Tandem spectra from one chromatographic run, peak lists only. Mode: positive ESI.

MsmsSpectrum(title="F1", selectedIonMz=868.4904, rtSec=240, data=[(866.474, 3.07), (868.491, 100.00)])

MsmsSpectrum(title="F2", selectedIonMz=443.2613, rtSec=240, data=[(85.027, 4.68), (129.051, 3.57), (398.334, 100.00), (399.338, 30.49), (400.340, 4.70)])

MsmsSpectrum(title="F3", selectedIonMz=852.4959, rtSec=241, data=[(850.480, 4.35), (852.497, 100.00)])

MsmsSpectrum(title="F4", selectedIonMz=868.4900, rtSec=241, data=[(866.475, 1.04), (868.490, 100.00)])

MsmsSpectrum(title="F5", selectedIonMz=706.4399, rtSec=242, data=[(120.078, 0.72), (704.423, 0.57), (706.440, 100.00)])

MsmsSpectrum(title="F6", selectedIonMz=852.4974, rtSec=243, data=[(852.499, 100.00), (852.888, 2.58), (852.990, 1.79)])

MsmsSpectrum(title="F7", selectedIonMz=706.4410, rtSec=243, data=[(120.078, 2.63), (129.100, 1.05), (136.072, 0.95), (216.090, 0.52), (263.136, 1.08), (333.152, 1.09), (704.426, 1.55), (706.441, 100.00)])

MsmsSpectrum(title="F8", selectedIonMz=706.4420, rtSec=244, data=[(120.078, 5.41), (129.099, 4.12), (136.073, 5.31), (263.134, 11.38), (704.427, 80.66), (706.441, 100.00)])

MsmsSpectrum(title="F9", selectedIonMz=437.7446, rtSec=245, data=[(84.042, 3.48), (84.085, 3.44), (85.028, 10.17), (86.094, 7.41), (98.094, 3.16), (120.078, 7.13), (129.050, 7.53), (129.101, 7.70), (136.071, 8.95), (218.149, 4.98), (398.336, 100.00), (399.340, 29.81)])

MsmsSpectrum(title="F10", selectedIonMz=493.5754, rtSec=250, data=[(72.080, 7.16), (86.094, 9.70), (103.053, 5.51), (110.069, 26.83), (120.078, 100.00), (121.082, 9.05), (129.101, 6.76), (166.059, 15.50), (166.083, 34.38), (209.137, 9.53), (217.129, 32.91), (220.104, 15.71), (237.131, 21.94), (245.125, 15.27), (253.088, 12.42), (422.202, 6.62), (463.719, 5.58), (467.182, 6.30)])

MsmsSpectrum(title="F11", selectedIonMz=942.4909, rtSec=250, data=[(120.078, 7.25), (129.100, 22.78), (173.126, 14.25), (201.120, 12.38), (218.146, 23.90), (242.181, 5.68), (245.125, 8.76), (331.228, 8.30), (344.192, 10.06), (478.296, 9.61), (491.255, 6.53), (703.345, 6.31), (821.481, 11.69), (822.485, 5.66), (938.498, 52.07), (939.502, 61.85), (940.504, 22.87), (942.489, 100.00)])

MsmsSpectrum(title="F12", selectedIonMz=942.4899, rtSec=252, data=[(120.080, 3.60), (129.100, 7.86), (173.126, 4.42), (201.121, 4.13), (218.146, 7.82), (245.126, 3.37), (344.194, 3.61), (478.294, 3.28), (894.509, 8.83), (895.514, 8.37), (938.499, 83.01), (939.502, 100.00), (940.504, 38.18), (940.820, 3.06), (942.491, 25.05)])

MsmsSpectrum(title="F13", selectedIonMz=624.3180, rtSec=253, data=[(86.095, 3.07), (120.078, 5.17), (129.100, 10.35), (173.125, 15.39), (201.121, 4.12), (217.129, 6.86), (218.145, 5.38), (245.124, 9.95), (247.140, 3.02), (344.192, 8.26), (477.982, 4.77), (491.260, 3.97), (539.999, 10.66), (558.009, 4.21), (622.020, 100.00)])

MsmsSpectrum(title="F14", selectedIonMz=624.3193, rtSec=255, data=[(129.100, 3.44), (173.125, 3.76), (245.124, 3.35), (460.169, 3.85), (477.982, 3.68), (539.998, 10.69), (558.008, 3.51), (622.020, 100.00)])

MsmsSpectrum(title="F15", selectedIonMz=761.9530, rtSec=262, data=[(86.095, 77.25), (120.079, 100.00), (129.099, 44.17), (155.079, 60.25), (173.126, 56.98), (183.109, 27.17), (229.114, 82.47), (240.168, 36.43), (245.182, 71.04), (258.103, 31.49), (268.162, 71.78), (276.130, 59.13), (326.166, 40.11), (357.172, 54.20), (375.183, 32.15), (381.244, 36.72), (471.249, 36.82), (512.337, 80.57)])

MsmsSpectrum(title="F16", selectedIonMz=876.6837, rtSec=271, data=[(86.095, 35.79), (104.051, 25.32), (147.109, 19.29), (200.137, 23.77), (228.130, 91.85), (245.181, 26.56), (260.194, 24.43), (261.086, 19.42), (301.111, 21.55), (315.125, 23.35), (357.173, 34.52), (414.195, 23.84), (487.318, 19.54), (542.249, 33.30), (673.380, 100.00), (674.382, 32.52), (772.444, 54.39), (773.452, 26.07)])

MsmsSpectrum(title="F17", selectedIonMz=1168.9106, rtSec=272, data=[(228.130, 77.10), (260.193, 20.13), (315.124, 20.72), (357.171, 32.13), (487.318, 24.11), (542.251, 53.12), (655.335, 26.51), (673.380, 100.00), (674.381, 33.59), (772.447, 58.40), (900.505, 95.41), (901.504, 40.65), (999.571, 89.16), (1000.572, 29.03), (1112.657, 40.36), (1113.656, 24.76), (1139.998, 24.90), (1168.911, 49.88)])

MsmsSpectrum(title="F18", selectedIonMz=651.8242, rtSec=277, data=[(120.078, 81.93), (165.100, 17.07), (183.109, 17.03), (183.147, 15.80), (199.068, 16.28), (226.080, 18.32), (229.115, 49.19), (241.077, 17.94), (244.089, 32.86), (276.131, 28.12), (326.166, 100.00), (327.172, 21.20), (357.173, 26.49), (397.240, 23.39), (425.233, 29.05), (538.315, 18.38), (551.237, 17.14), (569.251, 28.10)])

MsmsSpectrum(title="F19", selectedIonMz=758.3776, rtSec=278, data=[(120.078, 80.32), (165.099, 22.78), (183.110, 24.96), (214.114, 32.50), (229.115, 100.00), (244.090, 22.11), (247.125, 33.40), (258.106, 30.69), (276.130, 65.04), (326.166, 51.61), (343.155, 33.40), (357.172, 45.17), (358.134, 23.13), (375.181, 31.59), (405.171, 23.13), (425.234, 38.96), (457.196, 33.76), (522.249, 21.67)])

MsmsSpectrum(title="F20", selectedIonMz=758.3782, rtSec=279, data=[(120.078, 87.16), (183.109, 26.90), (214.115, 41.31), (229.115, 100.00), (230.114, 23.88), (244.089, 28.03), (247.125, 26.90), (258.105, 32.54), (276.130, 65.43), (326.166, 65.53), (343.156, 33.11), (357.172, 47.61), (358.134, 25.76), (375.182, 37.40), (405.171, 25.34), (425.233, 40.45), (457.198, 47.31), (522.249, 23.94)])

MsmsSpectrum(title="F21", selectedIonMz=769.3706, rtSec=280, data=[(120.078, 82.91), (183.110, 30.05), (214.115, 62.50), (229.114, 100.00), (245.124, 34.64), (247.126, 28.74), (258.104, 30.15), (276.130, 61.91), (326.168, 48.61), (343.157, 37.52), (344.193, 28.88), (353.224, 41.67), (357.171, 45.29), (375.182, 42.63), (425.234, 31.76), (441.148, 57.76), (457.197, 48.36), (509.267, 38.99)])

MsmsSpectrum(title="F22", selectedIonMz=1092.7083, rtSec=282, data=[(86.095, 28.15), (116.068, 100.00), (117.071, 6.87), (120.079, 14.18), (136.073, 20.13), (143.114, 9.55), (187.141, 22.67), (215.135, 5.91), (229.151, 40.62), (237.120, 9.35), (1063.187, 8.49), (1063.442, 10.94), (1063.686, 10.82), (1063.938, 8.76), (1064.193, 6.54), (1087.706, 8.02), (1087.950, 6.14), (1092.706, 48.85)])

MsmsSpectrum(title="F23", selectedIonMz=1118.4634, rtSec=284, data=[(86.095, 23.36), (116.068, 100.00), (120.079, 12.95), (136.073, 22.16), (187.141, 18.02), (229.151, 45.00), (1104.706, 8.28), (1104.956, 11.86), (1105.208, 11.67), (1105.452, 9.01), (1109.708, 8.21), (1113.709, 22.61), (1113.959, 26.81), (1114.209, 25.39), (1114.465, 23.07), (1114.711, 18.47), (1114.964, 13.21), (1118.464, 28.76)])

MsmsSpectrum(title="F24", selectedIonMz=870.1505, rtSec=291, data=[(86.094, 3.75), (116.068, 10.55), (120.080, 11.98), (129.100, 6.48), (136.071, 5.33), (867.476, 3.37), (868.494, 100.00)])

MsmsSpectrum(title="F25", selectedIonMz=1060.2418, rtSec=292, data=[(86.095, 6.23), (171.110, 5.81), (183.148, 7.82), (185.163, 4.32), (199.104, 4.33), (211.141, 7.79), (213.156, 3.93), (227.099, 12.45), (270.178, 14.02), (284.192, 4.94), (326.167, 7.49), (381.244, 3.47), (383.258, 6.10), (494.323, 4.22), (604.248, 3.84), (989.196, 5.61), (1022.206, 3.45), (1060.243, 100.00)])

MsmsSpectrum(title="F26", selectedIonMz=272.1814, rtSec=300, data=[(107.084, 7.54), (109.099, 30.81), (111.080, 9.75), (125.093, 8.79), (135.078, 14.28), (135.117, 6.07), (137.092, 13.32), (139.073, 27.32), (149.130, 31.76), (151.146, 32.13), (152.149, 6.85), (167.139, 29.76), (177.126, 6.13), (191.140, 10.25), (193.155, 6.98), (195.134, 100.00), (196.141, 8.87), (255.153, 5.54)])

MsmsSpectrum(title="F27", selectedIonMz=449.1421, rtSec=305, data=[(141.066, 5.50), (163.013, 9.17), (260.995, 8.22), (337.018, 100.00), (338.021, 12.62), (393.083, 53.03), (394.095, 5.91)])

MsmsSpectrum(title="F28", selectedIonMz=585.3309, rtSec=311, data=[(81.068, 5.64), (123.115, 31.13), (124.081, 5.24), (129.099, 7.01), (133.045, 6.03), (159.063, 10.49), (202.104, 34.40), (216.119, 100.00), (217.121, 12.19), (242.136, 10.94), (324.216, 32.30), (325.216, 10.75), (331.182, 12.12), (371.212, 81.93), (372.215, 27.98), (585.329, 61.33)])

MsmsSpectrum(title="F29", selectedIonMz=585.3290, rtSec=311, data=[(84.080, 3.74), (123.114, 15.93), (129.100, 3.82), (159.063, 8.83), (202.103, 10.73), (216.120, 100.00), (217.125, 12.29), (242.133, 5.79), (324.214, 6.84), (371.211, 19.02), (372.217, 5.04), (558.006, 3.43), (585.331, 25.20)])

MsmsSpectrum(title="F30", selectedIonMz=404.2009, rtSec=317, data=[(69.033, 3.05), (83.048, 3.78), (93.068, 19.48), (99.042, 3.21), (105.068, 100.00), (106.071, 9.34), (111.042, 10.82), (119.047, 25.98), (121.062, 88.62), (122.066, 7.38), (129.052, 12.08), (147.062, 10.30), (267.120, 3.21)])

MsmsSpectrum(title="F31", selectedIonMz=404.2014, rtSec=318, data=[(83.048, 3.66), (85.028, 4.41), (91.053, 4.35), (93.069, 17.88), (99.042, 3.10), (105.068, 100.00), (106.071, 9.69), (111.042, 8.17), (119.047, 15.37), (121.063, 91.70), (122.066, 6.92), (129.053, 12.76), (147.062, 7.23), (267.119, 3.06)])

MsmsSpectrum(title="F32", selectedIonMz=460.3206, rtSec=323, data=[(250.250, 11.09), (262.249, 18.19), (263.250, 4.17), (280.260, 100.00), (281.263, 24.30), (442.312, 3.78)])

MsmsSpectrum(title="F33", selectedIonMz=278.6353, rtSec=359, data=[(86.094, 13.39), (104.105, 45.34), (112.988, 35.84), (124.998, 35.16), (131.000, 22.20), (136.929, 35.23), (154.940, 24.37), (162.945, 15.98), (166.061, 11.97), (172.950, 15.98), (180.955, 42.63), (184.070, 100.00), (192.955, 14.62), (198.966, 26.46), (210.965, 11.41), (216.975, 24.24), (228.975, 12.34), (240.097, 11.10)])

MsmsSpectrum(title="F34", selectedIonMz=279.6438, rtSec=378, data=[(104.105, 51.56), (112.989, 28.00), (118.918, 7.17), (124.996, 18.54), (130.999, 24.02), (136.928, 22.80), (139.030, 14.14), (149.009, 10.49), (154.941, 15.83), (162.944, 21.24), (163.013, 7.24), (180.956, 23.07), (184.071, 100.00), (192.952, 7.85), (198.966, 23.21), (210.966, 14.21), (216.975, 13.87), (228.976, 7.04)])

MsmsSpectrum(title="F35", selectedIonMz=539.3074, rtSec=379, data=[(86.095, 3.65), (104.105, 27.81), (146.980, 23.36), (184.072, 3.07), (337.200, 3.01), (337.270, 13.28), (439.214, 3.98), (473.196, 6.52), (483.242, 100.00), (484.246, 16.27), (502.325, 3.53), (537.297, 9.36), (539.305, 3.28)])

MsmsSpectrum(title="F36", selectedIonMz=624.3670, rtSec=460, data=[(477.984, 4.91), (540.001, 12.38), (558.012, 4.60), (622.024, 100.00)])

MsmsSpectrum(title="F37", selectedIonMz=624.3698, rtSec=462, data=[(477.984, 3.81), (540.002, 10.37), (558.011, 3.97), (622.023, 100.00)])

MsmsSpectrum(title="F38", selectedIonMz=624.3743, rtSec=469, data=[(477.984, 4.40), (540.001, 10.93), (558.012, 4.34), (622.024, 100.00)])

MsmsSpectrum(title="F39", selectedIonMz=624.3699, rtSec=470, data=[(477.986, 4.00), (540.001, 10.62), (558.013, 3.93), (622.024, 100.00)])

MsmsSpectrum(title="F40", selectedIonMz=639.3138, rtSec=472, data=[(117.011, 11.21), (138.052, 13.16), (181.026, 39.99), (215.081, 11.04), (243.147, 16.93), (283.108, 8.32), (313.117, 20.30), (321.026, 12.81), (369.180, 100.00), (370.186, 20.59), (377.089, 26.78), (433.150, 23.13), (555.261, 12.21), (583.258, 20.89), (584.257, 9.50), (611.322, 39.48), (612.319, 15.58), (639.317, 50.05)])

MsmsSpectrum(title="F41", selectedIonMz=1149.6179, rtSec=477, data=[(162.075, 9.30), (261.035, 10.93), (298.272, 3.40), (552.495, 100.00), (553.498, 37.52), (554.499, 5.62), (598.135, 10.72), (1149.622, 11.45)])

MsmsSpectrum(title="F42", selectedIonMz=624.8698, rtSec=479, data=[(477.986, 4.34), (540.002, 10.77), (558.012, 3.74), (622.024, 100.00), (623.027, 15.91)])

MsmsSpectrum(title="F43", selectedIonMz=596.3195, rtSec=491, data=[(109.025, 5.77), (126.054, 32.45), (138.052, 100.00), (144.063, 45.02), (168.064, 40.82), (186.075, 31.62), (204.085, 28.17), (205.089, 8.39), (261.036, 11.48), (262.254, 12.92), (280.259, 17.80), (298.272, 23.36), (299.274, 7.97), (534.482, 13.12), (535.485, 9.62), (552.494, 88.33), (553.499, 44.41), (554.495, 7.21)])

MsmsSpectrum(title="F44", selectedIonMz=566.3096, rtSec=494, data=[(98.059, 3.56), (109.028, 3.52), (127.044, 3.39), (144.065, 4.97), (162.074, 32.03), (163.073, 3.87), (245.227, 4.27), (261.034, 12.23), (262.251, 100.00), (263.254, 29.88), (264.258, 4.97), (296.258, 4.84), (486.460, 3.65), (498.466, 5.24), (516.474, 31.15), (517.477, 10.64), (518.475, 4.22), (534.478, 4.40)])

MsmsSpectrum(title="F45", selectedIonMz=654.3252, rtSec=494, data=[(138.053, 4.64), (337.021, 8.26), (393.083, 18.43), (525.178, 21.33), (526.180, 7.57), (581.238, 100.00), (582.243, 35.25), (583.246, 6.32), (637.302, 85.55), (638.305, 34.79), (639.306, 7.42)])

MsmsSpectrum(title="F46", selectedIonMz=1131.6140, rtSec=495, data=[(162.075, 19.17), (261.035, 19.10), (262.251, 18.20), (263.255, 3.54), (516.476, 45.83), (517.477, 15.44), (518.484, 3.91), (534.484, 100.00), (535.487, 32.96), (536.494, 6.85), (598.133, 24.80), (599.135, 4.39), (776.503, 5.61), (777.506, 3.32), (952.533, 10.29), (953.534, 5.48), (1131.615, 20.76)])

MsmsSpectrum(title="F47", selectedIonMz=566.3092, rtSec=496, data=[(127.037, 6.10), (144.063, 10.95), (162.074, 28.66), (245.221, 4.98), (261.036, 21.84), (262.252, 100.00), (263.253, 24.33), (486.470, 4.98), (498.461, 5.77), (516.474, 41.38), (517.472, 10.75), (535.490, 4.98)])

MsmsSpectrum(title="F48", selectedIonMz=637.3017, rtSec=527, data=[(138.052, 5.23), (147.115, 2.61), (239.044, 2.78), (271.200, 1.99), (295.111, 1.92), (369.181, 1.83), (449.145, 19.64), (450.150, 5.55), (451.150, 1.83), (581.244, 8.28), (582.243, 3.08), (583.244, 2.52), (637.302, 100.00)])

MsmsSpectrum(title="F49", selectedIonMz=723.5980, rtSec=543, data=[(204.088, 0.87), (723.598, 100.00)])

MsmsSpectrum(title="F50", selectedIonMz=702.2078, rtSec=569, data=[(167.053, 9.70), (223.063, 45.80), (225.042, 13.06), (281.048, 17.81), (285.007, 28.93), (299.061, 46.75), (300.060, 14.61), (341.017, 18.60), (355.068, 100.00), (356.069, 31.25), (357.065, 14.42), (359.026, 36.50), (360.028, 12.55), (371.099, 26.71), (372.100, 11.68), (373.082, 8.54), (429.086, 24.32), (430.089, 12.49)])

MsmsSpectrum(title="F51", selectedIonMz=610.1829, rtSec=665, data=[(149.044, 26.39), (167.055, 9.68), (221.082, 21.78), (239.092, 41.02), (240.095, 9.68), (241.092, 10.53), (266.997, 13.77), (281.049, 14.51), (285.010, 36.40), (286.010, 9.57), (299.062, 46.66), (355.069, 100.00), (356.070, 38.45), (357.067, 23.33), (400.987, 14.36), (415.038, 14.78), (416.039, 9.73), (418.992, 13.44)])

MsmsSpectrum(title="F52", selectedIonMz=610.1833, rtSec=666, data=[(73.046, 9.38), (147.065, 9.13), (149.043, 18.82), (167.057, 17.76), (221.083, 20.19), (239.095, 34.23), (240.093, 9.44), (266.997, 11.68), (281.052, 17.20), (285.009, 45.17), (299.061, 45.58), (300.062, 11.49), (355.069, 100.00), (356.066, 29.37), (357.066, 20.87), (400.985, 10.56), (415.032, 9.94), (418.996, 10.99)])

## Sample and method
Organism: Solanum tuberosum
Acquired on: maXis
Study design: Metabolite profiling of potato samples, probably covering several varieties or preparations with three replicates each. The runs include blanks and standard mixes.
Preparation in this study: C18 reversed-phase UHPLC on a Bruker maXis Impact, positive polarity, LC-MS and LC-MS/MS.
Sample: method: C18 RP-UHPLC, positive mode, maXis Impact
Dataset: Food potato 2018
Accession: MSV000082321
